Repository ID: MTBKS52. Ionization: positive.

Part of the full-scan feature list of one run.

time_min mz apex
5.91 145.922 1.1e1
5.91 771.190 4.1e0
5.92 156.986 1.5e1
5.93 171.155 6.1e0
5.94 141.964 6.2e1
5.94 111.982 1.4e1
5.94 114.990 4.4e0
5.95 153.020 4.1e0
5.97 100.509 1.0e1
5.99 101.044 1.0e1
5.99 114.970 9.1e0
5.99 165.974 7.1e0
6.00 130.012 1.3e1
6.00 1463.697 5.1e0
6.00 149.952 1.7e1
6.00 100.013 5.9e0
6.00 126.951 4.3e0
6.00 165.064 4.1e0
6.01 151.956 7.1e0
6.01 140.003 6.9e0
6.02 111.514 8.1e0
6.03 153.976 1.4e1
6.03 102.099 8.1e0
6.04 113.967 4.8e1
6.06 503.180 6.1e0
6.07 473.240 8.7e1
6.07 451.260 3.7e1
6.07 139.025 1.4e1
6.08 142.957 7.1e0
6.09 100.510 1.7e1
6.11 236.960 1.2e1
6.11 130.014 1.1e1
6.11 515.147 7.1e0
6.12 101.080 3.0e0
6.13 186.963 8.4e1
6.13 110.519 5.1e0
6.14 176.975 1.0e1
6.15 110.021 3.6e1
6.15 131.983 6.1e0
6.16 112.013 5.2e1
6.17 129.047 1.0e1
6.19 303.919 7.3e0
6.20 143.962 1.2e1
6.21 131.976 9.1e0
6.22 100.514 1.4e1
6.22 129.038 8.1e0
6.22 196.003 4.1e0
6.22 143.977 7.1e0
6.22 165.059 7.1e0
6.23 172.970 9.7e0
6.24 241.892 1.2e1
6.24 179.999 4.1e0
6.25 171.997 3.5e1
6.25 130.004 8.4e0
6.26 208.945 1.0e1
6.27 110.517 8.1e0
6.27 100.508 1.7e1
6.28 433.241 5.7e1
6.28 137.976 4.1e0
6.30 117.930 7.1e0
6.31 128.958 3.9e1
6.31 112.516 1.2e1
6.32 139.017 1.7e1
6.32 113.013 8.1e0
6.33 193.922 4.1e0
6.33 186.963 8.1e1
6.33 113.962 3.8e1
6.35 113.967 4.4e1
6.35 110.020 3.8e1
6.35 110.516 5.1e0
6.38 159.960 2.2e1
6.38 201.010 1.2e1
6.40 130.011 1.5e1
6.40 100.501 1.1e1
6.40 129.035 7.1e0
6.41 873.183 6.4e1
6.41 931.114 4.1e0
6.42 112.017 5.8e1
6.43 143.966 1.3e1
6.47 269.137 2.5e1
6.48 112.014 6.1e1
6.51 100.507 1.3e1
6.51 100.007 6.6e0
6.54 110.018 4.3e1
6.55 172.981 1.2e1
6.57 158.004 2.9e1
6.58 112.516 9.1e0
6.59 149.956 1.9e1
6.60 112.016 5.6e1
6.60 143.956 1.3e1
6.61 144.989 6.0e0
6.63 172.970 1.1e1
6.63 157.044 6.7e0
6.64 154.987 2.8e1
6.65 129.041 1.1e1
6.65 158.006 3.9e1
6.65 139.020 1.2e1
6.65 190.974 5.1e0
6.66 115.965 9.1e0
6.66 119.052 5.2e0
6.67 171.998 3.5e1
6.68 143.962 1.4e1
6.68 113.016 7.9e0
6.70 128.956 4.9e1
6.71 101.015 7.1e0
6.71 110.526 6.1e0
6.72 100.507 1.6e1
6.72 161.464 3.2e0
6.74 156.964 1.8e1
6.76 114.973 9.6e0
6.78 115.964 1.1e1
6.80 158.005 3.3e1
6.80 130.002 1.3e1
6.80 303.918 8.1e0
6.81 112.019 5.6e1
6.83 111.522 1.5e1
6.84 141.963 6.6e1
6.85 110.021 4.6e1
6.86 100.504 1.1e1
6.86 114.974 9.1e0
6.86 137.982 8.1e0
6.86 195.974 3.0e0
6.87 157.033 6.7e0
6.88 169.983 1.5e1
6.88 221.043 6.0e0
6.89 236.931 1.6e1
6.93 119.050 5.1e0
6.93 113.965 4.0e1
6.93 112.515 1.2e1
6.95 112.954 6.1e0
6.96 113.966 5.9e1
6.96 117.949 8.1e0
6.96 182.001 3.0e0
6.97 184.995 2.8e1
6.98 100.017 6.1e0
7.00 158.008 3.4e1
7.01 652.220 9.1e0
7.01 126.950 5.1e0
7.02 139.983 1.5e1
7.03 171.996 3.1e1
7.05 141.959 6.1e1
7.05 110.021 4.3e1
7.07 102.038 1.6e1
7.07 115.963 1.3e1
7.07 130.008 1.3e1
7.09 100.008 5.1e0
7.10 112.014 5.7e1
7.13 131.969 1.2e1
7.13 113.015 1.0e1
7.14 199.989 1.3e1
7.15 149.951 1.9e1
7.15 153.990 8.1e0
7.16 128.955 3.6e1
7.16 114.970 1.1e1
7.17 113.962 4.8e1
7.17 275.895 1.3e1
7.17 112.954 1.3e1
7.17 126.963 5.2e0
7.18 175.035 4.1e0
7.19 158.005 3.6e1
7.19 303.854 8.4e0
7.20 100.007 5.1e0
7.20 144.969 4.1e0
7.20 185.976 5.1e0
7.22 102.508 3.0e0
7.25 117.923 4.1e0
7.26 141.961 6.5e1
7.26 112.015 6.4e1
7.27 139.987 1.7e1
7.27 101.065 8.1e0
7.28 126.973 6.1e0
7.29 182.984 3.2e1
7.29 176.965 6.1e0
7.30 143.954 1.5e1
7.31 110.019 4.6e1
7.31 171.993 2.6e1
7.31 100.510 2.0e1
7.31 111.982 1.4e1
7.31 112.514 1.3e1
7.31 113.018 1.0e1
7.31 140.993 5.6e0
7.31 175.043 4.3e0
7.32 159.963 2.4e1
7.32 130.021 9.2e0
7.34 102.027 1.5e1
7.36 110.525 9.5e0
7.37 139.987 1.1e1
7.39 110.022 4.6e1
7.39 125.963 7.1e0
7.39 153.981 5.2e0
7.40 112.957 1.3e1
7.40 244.186 6.1e0
7.42 111.520 2.1e1
7.44 112.017 7.5e1
7.44 113.965 4.1e1
7.45 146.978 6.1e0
7.47 112.510 1.2e1
7.49 241.884 1.9e1
7.49 102.089 1.0e1
7.49 125.966 5.1e0
7.50 141.964 7.6e1
7.51 113.968 4.9e1
7.52 130.009 1.5e1
7.52 125.966 5.1e0
7.53 100.509 1.5e1
7.53 158.006 2.9e1
7.53 139.018 1.0e1
7.53 1462.054 3.0e0
7.54 109.014 6.1e0
7.55 143.964 2.0e1
7.57 169.991 1.8e1
7.57 113.021 8.1e0
7.58 128.949 4.1e1
7.58 208.947 7.1e0
7.59 156.970 2.7e1
7.59 102.036 8.7e0
7.60 172.974 1.3e1
7.60 113.013 6.1e0
7.62 115.974 9.1e0
7.64 112.015 6.6e1
7.64 165.983 7.1e0
7.64 113.963 3.9e1
7.64 112.518 1.6e1
7.65 159.960 2.6e1
7.66 102.031 1.1e1
7.67 117.936 8.1e0
7.69 112.956 8.1e0
7.69 100.505 1.9e1
7.70 238.067 8.1e1
7.70 113.967 4.7e1
7.70 101.067 1.7e1
7.70 156.958 1.5e1
7.71 271.081 6.4e1
7.75 143.964 2.4e1
7.75 147.043 4.1e0
7.76 102.022 1.6e1
7.76 139.968 8.3e0
7.77 185.986 6.1e0
7.77 160.960 5.6e0
7.78 113.016 1.2e1
7.78 102.009 8.8e0
7.80 111.518 2.2e1
7.80 258.883 1.8e1
7.80 114.973 1.3e1
7.81 100.512 3.0e1
7.82 143.957 2.3e1
7.83 141.961 6.3e1
7.83 158.006 3.6e1
7.84 159.960 2.9e1
7.84 110.521 1.1e1
7.84 147.968 9.1e0
7.85 188.968 4.1e0
7.86 157.021 8.6e0
7.87 111.523 1.9e1
7.87 119.070 7.1e0
7.90 100.507 2.6e1
7.91 171.998 4.2e1
7.91 113.025 9.1e0
7.91 111.981 1.5e1
7.92 102.091 1.0e1
7.93 641.216 9.1e0
7.94 129.045 7.1e0
7.94 370.850 5.0e0
7.95 608.317 4.5e1
7.95 184.983 3.1e1
7.97 639.247 5.5e1
7.97 112.522 1.6e1
7.97 139.029 1.4e1
7.97 151.948 5.1e0
7.97 112.957 7.8e0
7.99 111.524 2.9e1
8.02 158.005 3.4e1
8.02 100.016 7.1e0
8.02 125.961 7.1e0
8.02 159.964 2.8e1
8.02 282.909 1.1e1
8.03 110.018 4.2e1
8.04 110.021 6.3e1
8.04 182.979 2.9e1
8.04 679.217 8.4e0
8.05 128.958 4.7e1
8.05 119.068 7.1e0
8.06 301.247 1.1e1
8.06 115.961 1.1e1
8.07 126.957 6.4e0
8.07 110.518 6.1e0
8.08 102.020 1.9e1
8.08 140.002 1.4e1
8.08 144.985 9.1e0
8.08 111.519 1.9e1
8.08 113.017 1.2e1
8.08 213.909 4.1e0
8.10 126.975 8.1e0
8.11 187.902 3.0e0
8.12 145.926 1.4e1
8.12 145.955 8.8e0
8.13 187.994 6.1e0
8.14 184.984 4.2e1
8.15 114.970 1.7e1
8.17 141.965 6.3e1
8.17 119.049 9.1e0
8.17 102.040 6.7e0
8.18 128.952 4.5e1
8.18 171.996 3.1e1
8.18 130.010 1.8e1
8.18 153.979 1.4e1
8.19 178.993 4.1e0
8.19 113.969 4.6e1
8.20 182.985 3.2e1
8.23 100.511 2.1e1
8.24 112.018 8.0e1
8.24 100.007 6.1e0
8.26 113.966 5.4e1
8.27 153.018 3.0e0
8.29 100.508 2.2e1
8.29 102.043 1.0e1
8.29 144.992 8.7e0
8.30 156.972 2.8e1
8.30 143.961 2.3e1
8.30 151.968 8.1e0
8.31 111.518 2.6e1
8.31 112.517 9.1e0
8.32 149.958 2.1e1
8.32 139.017 1.1e1
8.32 112.957 1.0e1
8.32 148.964 7.1e0
8.33 130.006 2.0e1
8.33 143.045 1.1e1
8.34 141.979 3.2e1
8.34 102.085 5.4e0
8.35 112.965 1.4e1
8.35 146.983 5.6e0
8.35 284.934 4.1e0
8.35 111.614 3.0e0
8.36 110.021 5.0e1
8.37 223.978 1.1e1
8.38 154.997 2.5e1
8.38 145.937 1.8e1
8.38 236.945 1.0e1
8.38 126.966 1.0e1
8.39 111.974 1.6e1
8.40 141.961 6.8e1
8.40 113.963 5.1e1
8.41 128.955 4.6e1
8.41 115.965 8.3e0
8.42 113.967 4.4e1
8.42 110.018 4.0e1
8.42 147.957 1.1e1
8.42 129.035 9.7e0
8.43 111.521 2.7e1
8.46 171.996 3.8e1
8.46 113.020 1.5e1
8.48 110.021 4.4e1
8.48 159.968 3.0e1
8.49 102.029 2.0e1
8.49 100.012 7.1e0
8.52 140.985 1.2e1
8.52 102.012 1.0e1
8.53 113.008 1.4e1
8.53 101.044 9.0e0
8.53 147.040 5.1e0
8.55 149.953 2.4e1
8.55 139.989 1.7e1
8.56 114.977 8.3e0
8.57 140.949 4.1e0
8.58 101.510 4.1e0
8.60 143.973 1.6e1
8.60 201.005 1.4e1
8.61 112.956 1.5e1
8.61 102.026 1.3e1
8.62 112.514 1.3e1
8.62 115.971 1.1e1
8.63 112.962 1.4e1
8.63 160.948 7.1e0
8.64 139.024 1.3e1
8.64 142.981 9.1e0
8.65 128.955 5.1e1
8.67 265.105 4.7e1
8.68 141.963 6.4e1
8.68 171.998 3.5e1
8.68 111.518 2.6e1
8.68 114.988 1.0e1
8.69 113.966 5.1e1
8.69 112.519 2.2e1
8.70 149.948 1.2e1
8.71 184.988 4.1e1
8.71 128.953 3.9e1
8.73 113.019 1.7e1
8.73 111.541 8.9e0
8.74 139.022 1.3e1
8.76 127.965 5.1e0
8.79 111.523 2.6e1
8.79 112.016 8.7e1
8.79 149.953 1.5e1
8.80 113.968 4.7e1
8.81 117.960 8.1e0
8.82 145.952 1.3e1
8.83 173.997 5.1e0
8.84 171.994 3.3e1
8.84 100.512 2.7e1
